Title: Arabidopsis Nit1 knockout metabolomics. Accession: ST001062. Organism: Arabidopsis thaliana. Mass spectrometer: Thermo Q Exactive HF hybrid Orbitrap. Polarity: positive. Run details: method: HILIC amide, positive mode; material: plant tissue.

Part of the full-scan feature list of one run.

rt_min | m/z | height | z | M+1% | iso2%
5.80 | 381.0439 | 1.0e6 | 1 | 15 | 17
5.80 | 181.0353 | 1.0e6 | - | - | -
5.80 | 835.5327 | 8.7e5 | 1 | 53 | 14
5.80 | 235.1191 | 5.8e5 | - | - | -
5.81 | 225.0760 | 2.2e6 | 1 | 11 | -
5.81 | 850.5450 | 2.1e6 | 1 | 48 | -
5.81 | 631.2769 | 1.5e6 | 1 | 40 | 16
5.81 | 833.5182 | 1.1e6 | 1 | 50 | -
5.81 | 334.1555 | 8.2e5 | 1 | 24 | -
5.81 | 470.2866 | 7.4e5 | 1 | 24 | -
5.81 | 425.0848 | 5.2e5 | 1 | 21 | -
5.81 | 214.0803 | 8.0e5 | - | - | -
5.81 | 403.1176 | 5.1e5 | - | - | -
5.82 | 102.1279 | 2.2e6 | - | - | -
5.83 | 84.0445 | 1.1e6 | 1 | 4 | -
5.83 | 355.1181 | 1.1e6 | 1 | 27 | -
5.83 | 499.1690 | 6.2e5 | - | - | -
5.84 | 538.1322 | 3.1e6 | 1 | 25 | 9
5.84 | 152.0741 | 1.5e6 | - | - | -
5.84 | 500.1767 | 1.4e6 | 1 | 23 | -
5.84 | 338.1238 | 1.4e6 | 1 | 19 | -
5.84 | 522.1588 | 1.4e6 | 1 | 28 | -
5.84 | 226.1077 | 8.3e5 | - | - | -
5.84 | 130.0653 | 7.6e5 | - | - | -
5.84 | 112.0507 | 5.5e5 | - | - | -
5.85 | 161.0922 | 1.9e6 | 1 | 6 | 5
5.85 | 144.0657 | 7.0e5 | - | - | -
5.85 | 312.1081 | 5.9e5 | - | - | -
5.88 | 92.0370 | 8.5e5 | - | - | -
5.88 | 339.0715 | 5.5e5 | - | - | -
5.89 | 314.0921 | 5.5e5 | - | - | -
5.89 | 172.0970 | 8.3e5 | - | - | -
5.92 | 433.1133 | 1.7e6 | 1 | 24 | -
5.92 | 287.0553 | 7.6e5 | 1 | 17 | -
5.92 | 66.1279 | 7.4e5 | - | - | -
5.92 | 552.2081 | 3.8e6 | 1 | 27 | 5
5.92 | 358.1495 | 1.8e6 | 1 | 16 | -
5.92 | 633.1221 | 1.7e6 | 1 | 25 | 10
5.92 | 617.1482 | 1.6e6 | 1 | 25 | 8
5.92 | 573.1375 | 1.4e6 | 1 | 30 | 7
5.92 | 379.0791 | 1.3e6 | 1 | 19 | 8
5.92 | 420.1666 | 7.9e5 | - | - | -
5.92 | 363.1050 | 7.2e5 | 1 | 13 | -
5.93 | 398.1847 | 1.8e6 | 1 | 17 | -
5.94 | 214.1020 | 6.2e5 | - | - | -
5.95 | 409.0899 | 3.3e6 | 1 | 18 | -
5.95 | 158.0813 | 2.6e6 | - | - | -
5.95 | 719.1227 | 2.3e6 | 1 | 34 | 16
5.95 | 144.9823 | 1.9e6 | - | - | -
5.95 | 393.1160 | 1.8e6 | 1 | 16 | -
5.95 | 219.1162 | 1.8e6 | 1 | 10 | -
5.95 | 148.0605 | 1.4e6 | - | - | -
5.95 | 146.9804 | 8.3e5 | - | - | -
5.95 | 404.0955 | 5.2e5 | - | - | -
5.95 | 541.3586 | 5.1e5 | - | - | -
5.96 | 354.1763 | 3.7e6 | 1 | 17 | -
5.96 | 340.0791 | 2.1e6 | - | - | -
5.96 | 130.0500 | 1.9e6 | - | - | -
5.96 | 84.0445 | 1.3e6 | - | - | -
5.96 | 91.0543 | 1.2e6 | - | - | -
5.96 | 175.1442 | 9.8e5 | - | - | -
5.97 | 383.1275 | 4.3e6 | 1 | 16 | 40
5.97 | 344.1027 | 1.8e6 | - | - | -
5.97 | 119.0493 | 1.7e6 | - | - | -
5.97 | 147.0475 | 1.1e6 | - | - | -
5.97 | 421.1045 | 1.1e6 | - | - | -
5.97 | 350.0871 | 1.1e6 | 1 | 20 | -
5.97 | 165.0581 | 1.0e6 | - | - | -
5.97 | 437.0784 | 9.4e5 | - | - | -
5.97 | 499.1476 | 6.4e5 | - | - | -
5.97 | 398.1146 | 5.7e5 | - | - | -
5.98 | 147.0442 | 3.3e6 | 1 | 8 | -
5.98 | 381.1118 | 2.8e6 | 1 | 18 | -
5.98 | 500.1554 | 2.8e6 | 1 | 30 | -
5.98 | 359.1171 | 2.8e6 | 1 | 17 | -
5.98 | 366.1010 | 2.0e6 | - | - | -
5.98 | 312.1080 | 2.0e6 | 1 | 14 | -
5.98 | 558.1910 | 1.2e6 | - | - | -
5.98 | 365.0929 | 1.1e6 | - | - | -
5.98 | 380.1037 | 9.2e5 | - | - | -
5.98 | 99.7784 | 9.1e5 | - | - | -
5.98 | 132.0808 | 7.6e5 | - | - | -
5.98 | 99.7805 | 6.3e5 | - | - | -
5.98 | 323.0767 | 6.0e5 | - | - | -
5.98 | 245.1862 | 5.4e5 | - | - | -
5.99 | 150.0775 | 3.5e6 | - | - | -
5.99 | 377.1459 | 3.2e6 | 1 | 19 | -
5.99 | 496.1060 | 2.3e6 | 1 | 18 | -
5.99 | 479.0794 | 2.3e6 | 1 | 16 | 5
5.99 | 118.0652 | 2.2e6 | - | - | -
5.99 | 236.1395 | 1.4e6 | 1 | 9 | -
5.99 | 448.2025 | 1.2e6 | - | - | -
5.99 | 219.0589 | 1.1e6 | - | - | -
5.99 | 117.0574 | 7.3e5 | - | - | -
5.99 | 161.0729 | 5.2e5 | - | - | -
5.99 | 528.1805 | 1.2e6 | 1 | 26 | -
5.99 | 299.0699 | 8.3e5 | - | - | -
5.99 | 366.1275 | 5.4e5 | - | - | -
6.00 | 418.1917 | 1.6e6 | 1 | 29 | -
6.01 | 209.0546 | 4.2e6 | 1 | 12 | -
